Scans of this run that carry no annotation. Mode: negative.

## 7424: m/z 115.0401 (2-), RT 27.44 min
123.7880; 235 / 119.8410; 215 / 115.0401; 6216 / 97.0295; 1129 / 91.7728; 204 / 91.6321; 204 / 73.0404; 459 / 73.0291; 305 / 71.0498; 10000 / 71.0134; 531 / 69.3841; 209 / 59.0133; 598

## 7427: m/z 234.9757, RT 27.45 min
175.9626; 639 / 131.9727; 782 / 59.0133; 10000

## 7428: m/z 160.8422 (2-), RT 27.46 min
160.9143; 132 / 160.8926; 179 / 160.8422; 10000

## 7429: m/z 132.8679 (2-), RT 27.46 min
132.8679; 10000 / 115.0037; 2078 / 89.0242; 149 / 88.9542; 55 / 75.0084; 118 / 72.9927; 255 / 71.0135; 815 / 59.0133; 125

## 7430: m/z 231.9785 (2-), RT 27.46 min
187.9888; 1036 / 143.9992; 205 / 59.0133; 10000

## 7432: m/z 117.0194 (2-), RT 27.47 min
117.0194; 2725 / 99.0088; 917 / 73.0291; 10000 / 59.0133; 578

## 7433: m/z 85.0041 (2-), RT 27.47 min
88.5991; 135 / 85.0042; 10000 / 63.6660; 117 / 62.2616; 117 / 60.0394; 134 / 57.9929; 999 / 56.0620; 99

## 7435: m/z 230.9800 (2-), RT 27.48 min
186.9900; 560 / 59.0133; 10000

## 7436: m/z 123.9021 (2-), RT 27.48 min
130.8762; 66 / 127.3978; 75 / 123.9021; 10000 / 116.2395; 66 / 91.6978; 65 / 85.9552; 73 / 64.6497; 83 / 60.8441; 65 / 57.8608; 68

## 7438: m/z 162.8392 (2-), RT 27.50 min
162.8392; 10000 / 119.0503; 60

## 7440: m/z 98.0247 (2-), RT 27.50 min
119.6384; 71 / 118.9906; 73 / 111.5230; 73 / 102.2697; 76 / 100.8160; 72 / 100.2358; 72 / 98.0247; 10000 / 91.7767; 72 / 91.6969; 73 / 70.0293; 120 / 66.0424; 65 / 63.7016; 66 / 59.3176; 74 / 50.4955; 57

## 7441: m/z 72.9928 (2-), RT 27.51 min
80.7138; 121 / 72.9927; 10000 / 68.9210; 95 / 61.5324; 96 / 60.5271; 108 / 60.3912; 94 / 59.5103; 91 / 59.0964; 86 / 55.6541; 110 / 55.0183; 94 / 54.3235; 82 / 53.6320; 102 / 50.0455; 82

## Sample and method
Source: Mus musculus
Mass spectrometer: Thermo Exactive Plus Orbitrap
Time: 9 h
Genotype: wild type
Treatment: cystine starvation plus LPS
Method: HILIC, negative mode
Material: bone marrow-derived macrophages
This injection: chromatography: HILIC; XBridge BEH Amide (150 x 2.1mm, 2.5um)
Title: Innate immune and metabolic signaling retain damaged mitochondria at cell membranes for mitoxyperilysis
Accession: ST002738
